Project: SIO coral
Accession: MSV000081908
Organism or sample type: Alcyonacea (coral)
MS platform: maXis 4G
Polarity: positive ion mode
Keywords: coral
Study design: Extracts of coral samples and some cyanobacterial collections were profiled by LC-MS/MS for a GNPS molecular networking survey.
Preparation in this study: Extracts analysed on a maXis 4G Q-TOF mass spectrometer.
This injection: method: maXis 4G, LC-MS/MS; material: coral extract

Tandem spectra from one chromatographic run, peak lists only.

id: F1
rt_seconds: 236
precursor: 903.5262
peak_mz: [356.1976, 395.0879, 463.1347, 463.2544, 463.3413, 464.2584, 465.2641, 736.9588, 787.0095]
rel: [36, 45, 34, 999, 31, 291, 120, 40, 42]

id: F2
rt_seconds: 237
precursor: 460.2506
peak_mz: [172.0365, 173.0482, 180.1287, 186.0528, 212.0666, 242.9657, 246.1837, 251.0750, 271.1001, 274.1776, 275.1808, 356.2077, 357.2141]
rel: [273, 202, 150, 744, 334, 163, 194, 189, 211, 999, 224, 651, 273]

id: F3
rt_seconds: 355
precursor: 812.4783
peak_mz: [313.2697, 373.2425, 452.2328, 598.3478, 693.4135, 694.4092, 711.4311, 750.4866, 751.4678, 768.4529, 794.4689, 812.4812]
rel: [122, 40, 44, 48, 106, 63, 47, 88, 50, 56, 54, 999]

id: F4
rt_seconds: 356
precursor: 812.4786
peak_mz: [288.1545, 315.1642, 372.2263, 424.2882, 434.1729, 434.2260, 452.2035, 519.5760, 571.3011, 665.3781, 690.3757, 691.3764, 693.4189, 694.4213, 711.4145, 750.4870, 751.4761, 768.4552, 792.5118, 794.4712, 797.4806, 812.4797]
rel: [76, 40, 28, 25, 30, 30, 28, 28, 23, 30, 49, 44, 116, 93, 40, 91, 57, 62, 32, 44, 24, 999]

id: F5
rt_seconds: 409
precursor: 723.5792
peak_mz: [267.1613, 268.1647, 285.1722, 286.1730, 303.1835, 303.2446, 304.1870, 305.1839, 321.1924, 322.1998, 339.2024, 495.3707, 496.3764, 497.3980, 513.3809, 514.3876, 514.4473, 531.3903, 532.3948, 533.3995, 549.4018, 723.5744]
rel: [170, 34, 263, 91, 999, 24, 100, 48, 389, 80, 56, 256, 73, 37, 454, 147, 30, 229, 46, 46, 38, 48]

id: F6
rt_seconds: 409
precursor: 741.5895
peak_mz: [267.1594, 268.1623, 285.1710, 286.1719, 303.1825, 304.1860, 305.1949, 321.1525, 321.1924, 322.1986, 339.2033, 495.3681, 496.3713, 497.3845, 513.3816, 514.3802, 531.3895, 532.3925, 535.3640, 723.5826, 724.5817, 741.5828]
rel: [195, 85, 332, 103, 999, 139, 62, 59, 374, 62, 104, 245, 105, 48, 413, 191, 158, 68, 68, 84, 123, 62]

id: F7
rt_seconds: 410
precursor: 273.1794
peak_mz: [109.1011, 119.0881, 193.1926, 194.2006, 212.2042, 230.2172, 273.1792]
rel: [89, 60, 40, 75, 62, 132, 999]

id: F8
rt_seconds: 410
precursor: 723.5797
peak_mz: [267.1615, 268.1670, 285.1731, 286.1749, 303.1826, 304.1862, 305.1874, 305.2173, 321.1938, 322.1942, 339.2062, 340.2136, 495.3710, 496.3721, 513.3284, 513.3812, 514.3834, 515.3828, 531.3898, 532.3950, 549.4031, 723.5830]
rel: [205, 24, 241, 43, 999, 170, 24, 26, 475, 104, 53, 26, 211, 65, 32, 450, 140, 29, 189, 61, 23, 28]

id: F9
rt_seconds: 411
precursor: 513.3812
peak_mz: [267.1201, 267.1625, 268.1701, 285.1716, 286.1745, 303.0254, 303.1837, 304.1893, 305.2137, 306.1847, 307.1820, 321.1932, 322.1969, 323.1935, 326.2023, 339.2025, 495.3704, 496.3698, 497.4115, 513.3802]
rel: [31, 146, 37, 414, 82, 46, 999, 206, 107, 45, 40, 666, 104, 33, 31, 154, 147, 83, 74, 454]

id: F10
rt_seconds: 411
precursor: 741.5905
peak_mz: [267.1587, 268.1651, 285.1730, 286.1773, 303.1823, 304.1866, 305.1884, 321.1935, 322.1976, 339.2065, 348.0820, 495.3672, 496.3734, 513.3808, 514.3829, 529.3613, 530.3508, 531.3915, 532.3964, 535.3591, 723.5776, 724.5829]
rel: [244, 60, 269, 68, 999, 284, 67, 767, 188, 164, 46, 196, 60, 673, 259, 47, 46, 244, 60, 73, 145, 118]

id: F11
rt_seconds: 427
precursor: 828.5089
peak_mz: [290.1702, 297.2101, 298.1829, 326.2129, 329.1767, 335.1869, 337.1873, 403.2549, 448.2444, 573.3625, 614.3789, 704.3839, 705.3796, 709.4514, 710.4519, 711.4728, 727.4711, 766.5043, 784.4846, 808.5125, 810.4940, 828.5104]
rel: [26, 26, 21, 18, 40, 18, 21, 22, 27, 17, 30, 82, 21, 61, 79, 17, 27, 24, 33, 25, 18, 999]

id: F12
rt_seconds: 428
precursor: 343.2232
peak_mz: [303.1895, 343.2232]
rel: [22, 999]

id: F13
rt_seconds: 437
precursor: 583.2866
peak_mz: [395.2213, 396.2254, 423.2185, 424.2116, 424.2479, 438.2357, 439.2076, 453.2282, 467.2153, 481.2273, 495.2443, 496.2466, 497.2564, 510.2567, 527.2703, 555.2593, 556.2557, 556.3857, 581.2758, 583.2941]
rel: [49, 43, 182, 70, 76, 63, 63, 76, 70, 58, 47, 135, 90, 76, 43, 119, 101, 58, 47, 999]

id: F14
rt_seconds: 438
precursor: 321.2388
peak_mz: [119.0729, 219.1824, 271.2594, 275.1991, 303.1821, 319.2222, 321.2387]
rel: [85, 56, 83, 54, 81, 103, 999]

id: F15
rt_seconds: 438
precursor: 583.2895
peak_mz: [410.2136, 423.2173, 424.2180, 438.2360, 467.2110, 468.2509, 469.2443, 478.2291, 481.2171, 482.2257, 495.2348, 496.2417, 498.2544, 509.2507, 510.2560, 511.2605, 527.2656, 539.2865, 554.2596, 555.2703, 556.2652, 583.2904]
rel: [64, 256, 64, 44, 48, 65, 59, 55, 49, 63, 101, 133, 48, 63, 84, 48, 75, 45, 43, 187, 56, 999]

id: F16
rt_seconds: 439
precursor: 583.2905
peak_mz: [395.2182, 396.2211, 409.2007, 409.2430, 410.2445, 423.2156, 424.2213, 425.2292, 438.2349, 453.2255, 478.2313, 479.2315, 481.2245, 495.2398, 496.2438, 509.2514, 510.2449, 527.2662, 554.2496, 555.2619, 556.2740, 583.2898]
rel: [57, 39, 50, 42, 44, 201, 98, 66, 39, 39, 39, 55, 121, 57, 168, 75, 48, 61, 40, 221, 56, 999]

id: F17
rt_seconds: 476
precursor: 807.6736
peak_mz: [166.7906, 295.1955, 296.1951, 313.2031, 313.2730, 314.2116, 331.2153, 331.3552, 332.2177, 349.2241, 350.2262, 367.2300, 551.4324, 552.4371, 553.4438, 569.4424, 569.7023, 570.4468, 571.4514, 587.4517, 588.4604, 807.6724]
rel: [35, 215, 84, 309, 56, 116, 999, 37, 295, 274, 116, 39, 483, 215, 60, 478, 50, 170, 44, 88, 50, 84]

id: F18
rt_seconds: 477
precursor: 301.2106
peak_mz: [96.0923, 109.0986, 177.1678, 185.1333, 222.1989, 222.2283, 257.2563, 258.2485, 276.2606, 301.2099]
rel: [51, 68, 63, 53, 51, 252, 73, 135, 77, 999]

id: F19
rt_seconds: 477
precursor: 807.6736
peak_mz: [295.0364, 295.1915, 296.2009, 313.2025, 314.2053, 331.2139, 332.2179, 333.2166, 335.2144, 349.2243, 349.3244, 350.2294, 353.2285, 354.2361, 367.2375, 551.4331, 552.4391, 569.4468, 570.4467, 587.4518, 678.0686, 807.6690]
rel: [28, 139, 69, 249, 58, 999, 158, 31, 29, 236, 29, 46, 38, 29, 46, 296, 112, 245, 85, 65, 30, 48]

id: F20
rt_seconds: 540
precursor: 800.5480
peak_mz: [245.1464, 340.2878, 398.2825, 516.3137, 606.4977, 624.5151, 625.5207, 626.5185, 666.5270, 798.5285, 800.5487]
rel: [65, 62, 41, 60, 41, 357, 127, 53, 50, 43, 999]

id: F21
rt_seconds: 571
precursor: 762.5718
peak_mz: [123.1205, 252.2685, 264.2675, 265.2590, 266.2552, 270.2756, 282.2782, 283.2801, 286.2720, 287.2770, 300.2883, 301.2934, 318.3021, 532.5014, 550.5220, 551.5220, 568.5278, 569.5294, 586.5397, 587.5427, 588.5458, 762.5713]
rel: [41, 93, 425, 126, 44, 42, 761, 198, 63, 57, 269, 134, 42, 41, 98, 68, 480, 162, 999, 382, 84, 301]

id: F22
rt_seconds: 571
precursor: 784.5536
peak_mz: [121.0981, 217.1677, 393.3110, 608.5198, 609.5266, 610.5334, 784.5565]
rel: [67, 67, 42, 469, 242, 101, 999]

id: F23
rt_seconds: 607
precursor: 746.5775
peak_mz: [95.0866, 254.2860, 266.2830, 267.2866, 268.2667, 284.2939, 285.2976, 286.2733, 287.2750, 298.3107, 302.3022, 534.5197, 535.5231, 552.5346, 553.5374, 554.5400, 570.5441, 571.5450, 572.5543, 728.5643, 729.5663, 746.5769]
rel: [31, 63, 268, 91, 30, 488, 85, 171, 61, 35, 35, 127, 41, 669, 277, 54, 999, 355, 61, 41, 33, 330]

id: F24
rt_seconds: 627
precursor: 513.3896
peak_mz: [128.1175, 193.1204, 223.1867, 235.0935, 236.0958, 237.1059, 513.3888]
rel: [24, 36, 23, 999, 172, 69, 934]

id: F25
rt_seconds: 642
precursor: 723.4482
peak_mz: [117.0822, 125.0972, 161.0888, 200.0966, 227.1082, 290.1386, 431.2849, 439.2119, 467.2343, 485.2493, 495.2368, 496.2487, 513.2465, 514.2519, 515.2524, 680.3679, 721.5717, 723.4446]
rel: [36, 36, 27, 42, 28, 28, 42, 39, 26, 31, 108, 71, 999, 477, 93, 36, 39, 288]

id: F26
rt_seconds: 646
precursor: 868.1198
peak_mz: [145.0743, 151.1230, 175.1320, 176.1394, 203.1266, 233.1773, 261.1612, 280.2440, 395.2606, 520.2350, 533.2567, 534.2615, 589.3559, 592.2662, 592.6294, 593.1984, 593.2744, 593.3577, 594.2764, 699.4934, 766.4962]
rel: [33, 33, 25, 23, 58, 42, 54, 33, 28, 23, 190, 26, 25, 208, 26, 30, 999, 43, 188, 30, 37]

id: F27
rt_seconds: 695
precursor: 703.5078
peak_mz: [153.0764, 191.0702, 286.1479, 390.2934, 436.3394, 479.1849, 479.2652, 480.2596, 591.3864, 592.3901, 609.4668, 701.4596, 703.5101]
rel: [73, 80, 57, 60, 83, 76, 156, 94, 480, 232, 80, 55, 999]

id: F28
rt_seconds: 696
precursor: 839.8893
peak_mz: [125.1308, 180.1340, 223.2687, 233.2497, 239.3043, 251.2629, 291.2668, 292.2690, 293.2801, 503.3724, 548.6240, 550.6379, 551.6417, 564.6077, 570.8737, 583.5825, 584.5870, 585.5974, 586.6055, 836.8400, 837.8428, 839.8917]
rel: [96, 85, 80, 107, 82, 107, 676, 406, 82, 107, 87, 116, 127, 82, 91, 190, 114, 399, 243, 82, 96, 999]

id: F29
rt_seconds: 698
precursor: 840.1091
peak_mz: [121.1260, 163.2025, 167.1947, 173.2255, 291.3422, 292.3446, 409.2807, 547.7656, 549.7686, 550.7854, 562.7556, 571.7532, 583.7374, 584.7391, 585.7512, 586.6917, 586.7579, 587.7679, 779.9857, 804.0682, 838.0745, 840.1094]
rel: [85, 79, 118, 87, 692, 92, 63, 107, 216, 59, 63, 63, 253, 137, 233, 70, 92, 94, 59, 102, 118, 999]

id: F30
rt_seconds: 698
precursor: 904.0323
peak_mz: [503.5006, 504.5151, 521.5187, 522.5222, 537.5275, 538.5330, 539.5470, 541.4937, 565.5389, 566.5433, 581.5744, 591.5688, 606.5570, 607.5689, 608.5718, 624.5838, 625.5905, 626.6017, 801.9571, 887.0355, 901.0995, 904.0325]
rel: [150, 103, 252, 101, 162, 482, 103, 105, 449, 199, 189, 100, 127, 375, 172, 103, 404, 287, 86, 166, 92, 999]
